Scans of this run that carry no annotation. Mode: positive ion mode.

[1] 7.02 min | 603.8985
Main peaks, > 20 %: 365.1343; 261.1062; 133.0819; 341.3032; 366.1375; 177.1086. Other peaks, ≤ 20 %: 291.2294; 89.0545; 247.2035; 600.4720.

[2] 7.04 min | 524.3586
Main peaks, > 20 %: 487.1580; 354.1365; 133.0820; 163.0722; 247.2050; 177.1102; 291.2287; 105.0284; 165.0864; 488.1603.

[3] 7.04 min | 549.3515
Main peaks, > 20 %: 149.0554; 163.0715; 362.1254; 351.1395; 133.0812; 247.2023; 177.1103; 193.0811; 291.2303; 105.0294.

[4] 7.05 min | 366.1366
Main peaks, > 20 %: 366.1372; 105.0283. Other peaks, ≤ 20 %: 163.0684; 243.0952; 165.0791; 303.2131; 244.0970; 339.2323; 167.0535; 215.0173.

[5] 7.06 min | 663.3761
Main peaks, > 20 %: 365.1328; 366.1364; 339.2353. Other peaks, ≤ 20 %: 663.3712; 321.2238; 163.0714; 340.2369; 322.2270; 367.1389.

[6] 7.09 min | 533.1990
Main peaks, > 20 %: 362.1239; 163.0715; 503.1354; 301.1057; 105.0291. Other peaks, ≤ 20 %: 521.1489; 399.1090; 363.1255; 504.1397; 522.1469.

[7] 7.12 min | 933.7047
Main peaks, > 20 %: 635.4525; 355.2133; 636.4570. Other peaks, ≤ 20 %: 637.4570; 337.2018; 373.2243; 356.2160.

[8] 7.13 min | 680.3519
Main peaks, > 20 %: 365.1330; 355.2119; 337.1010; 366.1380. Other peaks, ≤ 20 %: 337.2020; 680.3521; 356.2162; 373.2247; 338.1050; 341.2632.

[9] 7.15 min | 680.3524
Main peaks, > 20 %: 365.1331; 337.1022; 355.2130; 366.1371. Other peaks, ≤ 20 %: 337.2012; 680.3532; 338.1059; 356.2158; 341.2640; 373.2234.

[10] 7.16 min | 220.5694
Main peaks, > 20 %: 215.0195; 105.0284; 197.0095; 178.9978. Other peaks, ≤ 20 %: 160.9845; 216.0219; 217.0231; 203.1362; 78.0361; 77.0327.

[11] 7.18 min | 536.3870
Main peaks, > 20 %: 133.0830; 362.1245; 177.1083; 503.1354; 163.0722; 521.1468; 301.1065; 89.0544; 175.0943; 283.1784.

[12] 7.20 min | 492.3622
Main peaks, > 20 %: 133.0826; 177.1071; 89.0540; 221.1354. Other peaks, ≤ 20 %: 355.2118; 166.0873; 377.2122; 175.0940; 149.0550; 239.1466.

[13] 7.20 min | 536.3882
Main peaks, > 20 %: 133.0821; 177.1107; 89.0542; 283.1709; 163.0721; 362.1244; 221.1324. Other peaks, ≤ 20 %: 175.0943; 533.3438; 503.1335.

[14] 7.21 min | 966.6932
Main peaks, > 20 %: 966.6934; 133.0807; 177.1070; 949.6597. Other peaks, ≤ 20 %: 221.1345; 371.1635; 175.1290; 271.2641; 315.2849; 227.2371.

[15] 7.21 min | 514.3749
Main peaks, > 20 %: 133.0818; 177.1074; 89.0553; 327.1995; 221.1348; 495.3870; 362.1233. Other peaks, ≤ 20 %: 283.1710; 178.1090; 134.0834.

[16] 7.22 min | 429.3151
Main peaks, > 20 %: 429.3167. Other peaks, ≤ 20 %: 120.0760; 105.0305; 277.0860; 97.0614; 178.9972; 199.1447; 145.0956; 337.2036; 295.1048.

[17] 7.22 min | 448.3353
Main peaks, > 20 %: 166.0815; 120.0767; 133.0809; 177.1111. Other peaks, ≤ 20 %: 167.0881; 169.0464; 283.0943; 89.0553; 221.1357; 134.0831.

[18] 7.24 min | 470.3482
Main peaks, > 20 %: 133.0821; 177.1090; 283.1719. Other peaks, ≤ 20 %: 451.3585; 89.0536; 265.1638; 221.1336; 134.0837; 289.1595; 284.1789.

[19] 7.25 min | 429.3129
Main peaks, > 20 %: 429.3150. Other peaks, ≤ 20 %: 120.0752; 89.0532; 189.0409; 419.2189; 178.9999; 385.2667; 143.0061; 283.1209; 337.1635.

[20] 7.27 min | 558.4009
Main peaks, > 20 %: 163.0721; 133.0818; 177.1086; 149.0558; 193.0832; 221.1376; 89.0548; 365.1589; 283.1718. Other peaks, ≤ 20 %: 261.1047.

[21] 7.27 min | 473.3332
Main peaks, > 20 %: 177.1081; 133.0807; 471.2709; 333.1880; 131.0674; 89.0539. Other peaks, ≤ 20 %: 331.1633; 166.0859; 283.1747; 265.1661.

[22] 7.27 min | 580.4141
Main peaks, > 20 %: 133.0809; 301.1396; 177.1093; 89.0557; 221.1328; 175.0896; 337.0998; 305.2502; 353.2127. Other peaks, ≤ 20 %: 241.2140.

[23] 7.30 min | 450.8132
Main peaks, > 20 %: 169.0443; 177.1090; 133.0812; 431.2801; 241.2147; 221.1352; 399.2512; 333.1881. Other peaks, ≤ 20 %: 89.0551; 417.2603.

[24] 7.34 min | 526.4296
Main peaks, > 20 %: 184.0702; 133.0821; 177.1084; 89.0534; 327.1982. Other peaks, ≤ 20 %: 104.1018; 341.3020; 509.3974; 239.1441; 185.0743.

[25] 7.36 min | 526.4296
Main peaks, > 20 %: 184.0701. Other peaks, ≤ 20 %: 104.1026; 133.0820; 524.3698; 177.1093; 124.9950; 86.0907; 327.1970; 89.0542; 341.3003.

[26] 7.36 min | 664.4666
Main peaks, > 20 %: 664.4668; 184.0694; 365.1331. Other peaks, ≤ 20 %: 366.1353; 367.1404; 319.2178; 337.1029.

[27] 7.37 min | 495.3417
Main peaks, > 20 %: 133.0828; 177.1075; 89.0565; 241.2121. Other peaks, ≤ 20 %: 117.0849; 283.1744; 134.0869; 221.1344; 377.2149; 109.0971.

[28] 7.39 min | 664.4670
Main peaks, > 20 %: 664.4675; 184.0701; 365.1341. Other peaks, ≤ 20 %: 366.1378; 319.2213; 133.0827; 185.0722; 643.4904.

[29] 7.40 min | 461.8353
Main peaks, > 20 %: 133.0821; 459.3266; 460.3285; 441.3212; 177.1045; 355.2264. Other peaks, ≤ 20 %: 273.2534; 283.1729; 316.1862; 109.0958.

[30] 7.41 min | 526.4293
Main peaks, > 20 %: 184.0699; 133.0814. Other peaks, ≤ 20 %: 104.1027; 89.0547; 177.1080; 327.2003; 185.0730; 124.9944; 524.3665; 341.3019.

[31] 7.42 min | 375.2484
Main peaks, > 20 %: 119.0436; 375.2449; 105.0266; 177.0872; 105.0667. Other peaks, ≤ 20 %: 121.0571; 149.0577; 163.0723; 164.0701; 178.0920.

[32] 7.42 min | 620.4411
Main peaks, > 20 %: 620.4405; 319.2219. Other peaks, ≤ 20 %: 320.2254; 337.1000; 321.2288; 355.2265; 322.2314; 617.4274.

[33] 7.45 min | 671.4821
Main peaks, > 20 %: 319.2214. Other peaks, ≤ 20 %: 320.2256; 375.2479; 379.1476; 376.2518; 355.2291.

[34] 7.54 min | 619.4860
Main peaks, > 20 %: 323.2527; 319.2218. Other peaks, ≤ 20 %: 320.2248; 359.2621; 321.2310.

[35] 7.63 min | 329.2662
Main peaks, > 20 %: 149.0568; 105.0288. Other peaks, ≤ 20 %: 95.0789; 237.2293; 93.0644; 121.0964; 135.1142; 123.1111; 81.0678; 109.1058.

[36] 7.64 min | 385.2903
Main peaks, > 20 %: 385.2899. Other peaks, ≤ 20 %: 359.2623; 341.2517; 306.2368; 305.2225; 339.2169; 113.0557; 218.0934; 251.2199; 360.2633.

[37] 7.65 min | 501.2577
Main peaks, > 20 %: 501.2565; 445.1944; 215.0403. Other peaks, ≤ 20 %: 371.1212; 401.2025; 399.1878; 427.1837; 343.1261; 345.1433; 389.1285.

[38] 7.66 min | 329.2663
Main peaks, > 20 %: 149.0563; 105.0290. Other peaks, ≤ 20 %: 93.0647; 95.0754; 149.1264; 215.0171; 108.0854; 151.1116; 129.0680; 134.9883.

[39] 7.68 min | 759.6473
Main peaks, > 20 %: 423.3639; 441.3691; 184.0695; 442.3742; 299.2553; 445.2260; 203.1749; 133.0809; 221.1892; 217.1926.

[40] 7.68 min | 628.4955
Main peaks, > 20 %: 337.1010; 311.2554; 133.0826. Other peaks, ≤ 20 %: 338.1072; 611.4683; 628.4970; 339.1154; 312.2555; 177.1052; 415.2528.

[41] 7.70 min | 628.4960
Main peaks, > 20 %: 325.1965; 337.1005; 133.0808; 326.2006; 311.2531; 177.1091; 338.1049. Other peaks, ≤ 20 %: 312.2636; 89.0545; 149.0547.

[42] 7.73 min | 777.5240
Main peaks, > 20 %: 445.2308; 355.2796; 446.2337. Other peaks, ≤ 20 %: 356.2818; 424.2542; 447.2348; 389.1683.

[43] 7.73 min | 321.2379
Main peaks, > 20 %: 89.0187; 145.0827; 99.0033. Other peaks, ≤ 20 %: 167.0553; 155.0673; 228.9983; 146.1119; 151.0417; 149.1261; 91.0194.

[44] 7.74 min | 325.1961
Main peaks, > 20 %: 325.1968; 107.0446; 186.2173. Other peaks, ≤ 20 %: 269.1267; 93.0636; 133.0985; 111.9800; 167.0512; 311.1749; 147.0482.

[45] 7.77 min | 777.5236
Main peaks, > 20 %: 445.2309; 355.2801; 446.2333. Other peaks, ≤ 20 %: 356.2837; 389.1667.

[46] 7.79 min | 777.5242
Main peaks, > 20 %: 445.2305; 355.2798; 446.2335. Other peaks, ≤ 20 %: 356.2838; 389.1694.

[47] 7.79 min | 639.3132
Main peaks, > 20 %: 325.1960; 337.1035. Other peaks, ≤ 20 %: 326.1992; 338.1063; 339.1117; 355.2775; 321.2413.

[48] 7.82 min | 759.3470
Main peaks, > 20 %: 445.2301; 446.2338. Other peaks, ≤ 20 %: 184.0705; 401.2654; 133.0820; 389.1706; 447.2361; 177.1078.

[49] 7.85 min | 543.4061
Main peaks, > 20 %: 366.2662; 366.7662; 235.1486; 367.2668; 395.2671. Other peaks, ≤ 20 %: 327.1979; 133.0818; 207.0665; 524.4221; 328.2060.

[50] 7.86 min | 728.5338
Main peaks, > 20 %: 377.2643; 374.2556. Other peaks, ≤ 20 %: 374.7572; 378.2673; 375.2591.

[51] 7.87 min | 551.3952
Main peaks, > 20 %: 374.2544; 374.7578; 243.1390; 337.2018; 375.2587. Other peaks, ≤ 20 %: 197.1161; 206.1225; 167.0187; 393.2310; 319.1949.

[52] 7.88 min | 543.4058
Main peaks, > 20 %: 366.2679; 366.7707; 235.1512; 367.2689; 395.2635; 133.0815; 207.0664. Other peaks, ≤ 20 %: 177.1078; 327.2006; 367.7669.

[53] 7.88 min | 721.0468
Main peaks, > 20 %: 366.2671; 366.7682; 367.2679. Other peaks, ≤ 20 %: 367.7693; 365.1333; 235.1510.

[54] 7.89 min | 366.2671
Main peaks, > 20 %: 207.0691; 321.2238; 309.2759; 339.2362; 322.2271; 303.2168; 208.0697; 209.0734. Other peaks, ≤ 20 %: 310.2788; 357.2520.

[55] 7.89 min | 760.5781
Main peaks, > 20 %: 184.0707; 406.2868; 760.5735. Other peaks, ≤ 20 %: 133.0804; 177.1051; 445.2290; 743.5532; 329.3003; 337.2733; 89.0559.

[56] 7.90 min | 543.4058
Main peaks, > 20 %: 366.2683; 235.1532; 133.0824; 89.0552; 177.1092; 395.2659; 366.7705; 327.1995; 367.2662; 523.4156.

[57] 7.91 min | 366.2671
Main peaks, > 20 %: 207.0669; 339.2349; 321.2285; 309.2747; 303.2161; 151.0439; 357.2480; 104.0373; 161.1301. Other peaks, ≤ 20 %: 95.0793.

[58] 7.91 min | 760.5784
Main peaks, > 20 %: 184.0696; 760.5836. Other peaks, ≤ 20 %: 133.0796; 177.1135; 335.1605; 445.2278; 451.2682; 337.2666; 337.0994; 407.2612.

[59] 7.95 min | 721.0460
Main peaks, > 20 %: 366.2672; 366.7675; 367.2663; 365.1345. Other peaks, ≤ 20 %: 367.7708; 366.1410; 337.2699; 543.4044; 543.9053.

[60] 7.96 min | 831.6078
Main peaks, > 20 %: 377.2649; 355.2787; 477.3331; 397.3426; 478.3350. Other peaks, ≤ 20 %: 378.2685; 475.2225; 479.2632; 475.3339; 356.2810.

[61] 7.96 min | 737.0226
Main peaks, > 20 %: 378.2666; 379.2717; 377.2651; 409.2024; 263.2344. Other peaks, ≤ 20 %: 380.2744; 337.2712; 383.2451; 411.2032; 335.1629.

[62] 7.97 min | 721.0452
Main peaks, > 20 %: 366.2668; 366.7690; 365.1317; 367.2672. Other peaks, ≤ 20 %: 367.7666; 366.1387; 367.1398; 719.4488; 368.2656; 377.2678.

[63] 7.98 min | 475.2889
Main peaks, > 20 %: 141.0138; 169.0088; 187.0191; 159.0260; 123.0047. Other peaks, ≤ 20 %: 197.0024; 215.0123; 150.9956; 97.0258; 271.0780.

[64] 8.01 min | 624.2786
Main peaks, > 20 %: 163.0715; 337.1032. Other peaks, ≤ 20 %: 164.0745; 105.0296; 311.2522; 338.1103; 429.3733; 325.1916; 411.3639; 159.1111.

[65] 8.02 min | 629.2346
Main peaks, > 20 %: 629.2334; 261.1070; 409.1219. Other peaks, ≤ 20 %: 507.1972; 508.2046; 410.1271; 133.0798; 338.1063; 262.1128; 337.1098.

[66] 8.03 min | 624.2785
Main peaks, > 20 %: 163.0721; 337.1006; 105.0294. Other peaks, ≤ 20 %: 164.0751; 338.1029; 311.2528; 149.0533; 409.1228.

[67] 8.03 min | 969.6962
Main peaks, > 20 %: 615.4223; 377.2637; 616.4240. Other peaks, ≤ 20 %: 395.3616; 378.2682; 631.3896; 617.4278; 612.4082; 396.3662; 649.4075.

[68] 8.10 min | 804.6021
Main peaks, > 20 %: 449.2494; 177.1074; 337.1006; 133.0818; 285.2810; 184.0695; 804.6094; 450.2481; 491.3129; 89.0572.

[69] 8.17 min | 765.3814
Main peaks, > 20 %: 451.2642; 337.1026; 452.2710. Other peaks, ≤ 20 %: 763.5289; 184.0679; 338.1078; 453.2787.

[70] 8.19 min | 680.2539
Main peaks, > 20 %: 353.2634; 365.1330. Other peaks, ≤ 20 %: 337.1021; 354.2687; 677.4783; 350.2550; 366.1351; 678.4839; 231.1402.

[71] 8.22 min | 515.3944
Main peaks, > 20 %: 231.1395; 350.2552; 350.7581; 513.3531; 387.2400. Other peaks, ≤ 20 %: 497.3742; 351.2555; 112.0251; 313.2733; 173.0748.

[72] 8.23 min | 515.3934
Main peaks, > 20 %: 350.2560; 231.1391; 350.7536. Other peaks, ≤ 20 %: 513.3665; 223.0454; 112.0254; 331.2066; 163.0792; 513.3006; 405.2515.

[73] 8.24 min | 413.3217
Main peaks, > 20 %: 413.3221. Other peaks, ≤ 20 %: 331.2108; 349.2225; 411.3083; 157.0995; 411.3562; 313.2059; 123.1100; 100.0694; 115.0436.

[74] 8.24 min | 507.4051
Main peaks, > 20 %: 505.3475. Other peaks, ≤ 20 %: 223.1503; 342.1726; 133.0828; 207.0729; 342.7671; 371.2661; 389.2788; 189.0554; 161.1267.

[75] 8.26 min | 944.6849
Main peaks, > 20 %: 613.4041; 353.2634; 614.4072. Other peaks, ≤ 20 %: 354.2689; 615.4156; 411.3591; 631.4102; 351.2831; 941.5721; 321.2505.

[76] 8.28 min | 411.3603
Main peaks, > 20 %: 107.0426; 159.1159; 201.1234; 411.3552; 368.3070; 237.1402; 107.0845; 157.0910; 194.1606; 220.1245.

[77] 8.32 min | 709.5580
Main peaks, > 20 %: 353.2639; 379.2795; 354.2660. Other peaks, ≤ 20 %: 380.2822; 365.1324; 377.2659; 381.2867.

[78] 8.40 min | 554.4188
Main peaks, > 20 %: 376.2703; 376.7697; 377.2745; 244.1482. Other peaks, ≤ 20 %: 551.3703; 357.2234; 163.0704; 377.7831; 309.2808; 552.3824.

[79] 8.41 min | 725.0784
Main peaks, > 20 %: 368.2828; 368.7841; 369.2811; 365.1357. Other peaks, ≤ 20 %: 369.7809; 366.1393; 236.1563; 369.1964; 370.2827; 365.2677.

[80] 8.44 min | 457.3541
Main peaks, > 20 %: 455.3489; 421.3458; 437.3327. Other peaks, ≤ 20 %: 422.3481; 439.3529; 419.3307; 135.1157; 173.1297; 283.2039; 193.1534.

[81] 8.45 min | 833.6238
Main peaks, > 20 %: 477.3326; 478.3362; 479.3455. Other peaks, ≤ 20 %: 379.2778; 475.3274; 480.3527; 474.3227; 184.0681.

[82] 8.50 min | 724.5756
Main peaks, > 20 %: 379.2793; 380.2827. Other peaks, ≤ 20 %: 367.2772; 368.2833; 365.1331; 365.2661; 368.7858; 366.1352; 381.2836.

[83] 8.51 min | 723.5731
Main peaks, > 20 %: 379.2796; 365.1340. Other peaks, ≤ 20 %: 380.2836; 367.2797; 368.2833; 365.2640; 366.1366.

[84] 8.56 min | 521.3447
Main peaks, > 20 %: 521.3387; 519.3671; 215.1261. Other peaks, ≤ 20 %: 224.9811; 184.0705; 147.1145; 487.3901; 105.0683; 152.9947; 394.1381.

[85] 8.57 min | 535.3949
Main peaks, > 20 %: 535.3955; 233.1115; 533.3497; 234.1179. Other peaks, ≤ 20 %: 335.2207; 235.1244; 333.1966; 81.0675; 320.2260; 341.1919.

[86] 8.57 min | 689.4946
Main peaks, > 20 %: 337.1011; 689.4937; 687.4760. Other peaks, ≤ 20 %: 338.1055; 365.1315; 337.2719; 379.2773; 349.2687.

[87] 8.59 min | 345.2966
Main peaks, > 20 %: 105.0291; 95.0817; 163.0711. Other peaks, ≤ 20 %: 106.0318; 137.0947; 209.1197; 111.0792; 109.0914; 327.1671; 123.0615.

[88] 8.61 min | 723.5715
Main peaks, > 20 %: 379.2795; 367.2788; 365.1343; 380.2843. Other peaks, ≤ 20 %: 366.1370; 337.1005; 368.2813; 721.4691; 381.2579; 325.2092.

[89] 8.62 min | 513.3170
Main peaks, > 20 %: 513.3126. Other peaks, ≤ 20 %: 149.0931; 511.3540; 217.1591; 212.1756; 415.2921; 492.3313; 293.2087; 193.1177; 129.0659.

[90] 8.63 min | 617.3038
Main peaks, > 20 %: 617.3030; 315.0948; 269.1331; 259.0314. Other peaks, ≤ 20 %: 331.0927; 389.1721; 615.4561; 275.0266; 333.1035; 615.4261.

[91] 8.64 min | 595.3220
Main peaks, > 20 %: 180.9856; 262.9904; 593.4071; 198.9955; 244.9825; 152.9903; 162.9744; 319.0532; 449.1897; 155.0668.

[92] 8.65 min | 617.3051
Main peaks, > 20 %: 617.3049; 315.0940; 269.1348. Other peaks, ≤ 20 %: 259.0299; 389.1696; 317.1710; 615.4331; 331.0920; 179.0626; 561.2346.

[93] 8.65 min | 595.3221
Main peaks, > 20 %: 180.9864; 198.9970; 262.9955; 99.0040; 155.0652. Other peaks, ≤ 20 %: 162.9759; 593.4062; 237.0510; 593.3319; 152.9901.

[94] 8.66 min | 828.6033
Main peaks, > 20 %: 309.2773; 184.0699; 391.2837; 310.2787. Other peaks, ≤ 20 %: 828.6041; 826.5814; 113.0555; 337.0955; 469.3543; 336.3084.

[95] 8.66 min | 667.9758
Main peaks, > 20 %: 157.1179; 117.0854; 175.1297; 233.1684; 365.1311; 283.2612; 649.5018; 665.4335; 563.3726; 389.2451.

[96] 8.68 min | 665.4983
Main peaks, > 20 %: 337.1028; 233.1726; 117.0868; 338.1058; 663.4282; 365.1371; 291.2171; 157.1191; 447.2960; 389.2481.

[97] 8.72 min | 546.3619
Main peaks, > 20 %: 251.0522; 223.0574; 269.0634; 179.0669. Other peaks, ≤ 20 %: 177.0523; 241.0666; 325.1263; 207.0632; 252.0549; 307.1160.

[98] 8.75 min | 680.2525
Main peaks, > 20 %: 365.1325; 337.1021; 366.1371. Other peaks, ≤ 20 %: 338.1058; 309.2744; 367.1399.

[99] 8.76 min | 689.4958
Main peaks, > 20 %: 689.4963; 365.1349; 337.1010; 687.4683; 366.1366. Other peaks, ≤ 20 %: 347.2544; 338.1086; 389.1728; 508.4296; 337.2209.

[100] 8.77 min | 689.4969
Main peaks, > 20 %: 689.4935; 365.1352; 337.1050; 366.1355. Other peaks, ≤ 20 %: 687.4630; 347.2541; 526.4426; 261.1064; 338.1091; 687.3854.

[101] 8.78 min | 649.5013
Main peaks, > 20 %: 337.1028; 309.2768. Other peaks, ≤ 20 %: 338.1060; 310.2804.

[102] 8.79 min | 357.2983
Main peaks, > 20 %: 105.0291; 163.0724. Other peaks, ≤ 20 %: 121.0991; 95.0806; 137.1249; 81.0600; 95.0436; 111.0746; 172.0843; 203.1011.

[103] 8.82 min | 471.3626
Main peaks, > 20 %: 471.3621. Other peaks, ≤ 20 %: 121.0982; 169.0076; 193.2035; 101.0533; 261.1308; 91.0479; 151.0008; 451.3164; 138.0575.

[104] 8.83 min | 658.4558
Main peaks, > 20 %: 311.2925; 247.2392; 265.2483; 658.4540. Other peaks, ≤ 20 %: 312.2941; 149.1266; 121.0964; 655.4548; 337.1038; 167.1383.

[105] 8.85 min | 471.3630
Main peaks, > 20 %: 471.3599. Other peaks, ≤ 20 %: 213.0388; 105.0665; 173.1318; 185.1362; 133.1001; 217.1868; 437.3406; 143.9390; 271.1591.

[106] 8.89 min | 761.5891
Main peaks, > 20 %: 433.2899; 184.0696; 434.2930; 351.2840. Other peaks, ≤ 20 %: 435.2980.

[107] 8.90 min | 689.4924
Main peaks, > 20 %: 689.4949. Other peaks, ≤ 20 %: 687.4813; 351.2850; 411.2688; 337.2336; 365.1358; 311.2930; 337.1055; 352.2842; 265.2486.

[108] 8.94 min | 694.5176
Main peaks, > 20 %: 337.1025; 365.1311; 233.1714; 691.4980; 338.1036; 692.5107. Other peaks, ≤ 20 %: 175.1281; 117.0886; 366.1384; 407.2975.

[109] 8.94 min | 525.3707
Main peaks, > 20 %: 525.3759; 523.3484. Other peaks, ≤ 20 %: 154.0795; 203.1773; 199.1425; 187.1469; 310.2770; 147.1159; 251.0522; 189.1598.

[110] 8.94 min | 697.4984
Main peaks, > 20 %: 337.1015; 423.1252; 175.1277; 338.1047; 233.1710; 366.1364. Other peaks, ≤ 20 %: 367.0622; 365.1327; 479.1893; 291.2145.

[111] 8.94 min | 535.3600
Main peaks, > 20 %: 535.3582; 533.3802; 533.3350. Other peaks, ≤ 20 %: 335.2328; 195.0964; 491.3357; 125.0877; 493.3362; 227.1951; 391.2376.

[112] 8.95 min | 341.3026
Main peaks, > 20 %: 105.0291; 163.0731. Other peaks, ≤ 20 %: 77.0348; 95.0883; 81.0660; 186.1325; 93.0674; 107.0768; 79.0505; 89.0533.

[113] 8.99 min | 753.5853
Main peaks, > 20 %: 395.2742; 396.2778; 381.2950. Other peaks, ≤ 20 %: 393.2944; 397.2820; 382.3015.

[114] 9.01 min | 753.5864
Main peaks, > 20 %: 395.2736. Other peaks, ≤ 20 %: 381.2937; 396.2810; 393.2937; 396.3111; 184.0673; 397.2851; 751.5576; 751.5157.

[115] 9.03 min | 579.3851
Main peaks, > 20 %: 579.3854; 577.3681. Other peaks, ≤ 20 %: 147.1138; 247.2339; 165.1212; 267.1185; 268.1220; 245.2223; 577.3328; 349.3478.

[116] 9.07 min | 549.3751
Main peaks, > 20 %: 549.3702; 211.0920; 547.3533; 339.2922. Other peaks, ≤ 20 %: 199.1308; 210.0779; 219.0989; 195.0621; 351.2833; 162.0852.

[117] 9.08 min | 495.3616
Main peaks, > 20 %: 495.3583. Other peaks, ≤ 20 %: 239.1215; 135.1116; 105.0637; 477.3310; 314.2773; 183.0965; 189.1643; 229.0682; 146.1058.

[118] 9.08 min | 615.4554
Main peaks, > 20 %: 615.4507; 613.4450; 317.1680; 133.0801; 427.3544. Other peaks, ≤ 20 %: 97.0976; 267.0085; 337.2325; 425.3389; 319.1812.

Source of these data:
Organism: Homo sapiens
Mass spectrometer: maXis
Study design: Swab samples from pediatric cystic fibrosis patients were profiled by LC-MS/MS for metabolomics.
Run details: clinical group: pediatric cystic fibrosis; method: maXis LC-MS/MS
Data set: Pediatric CF samples
Keywords: Cystic fibrosis, pediatric
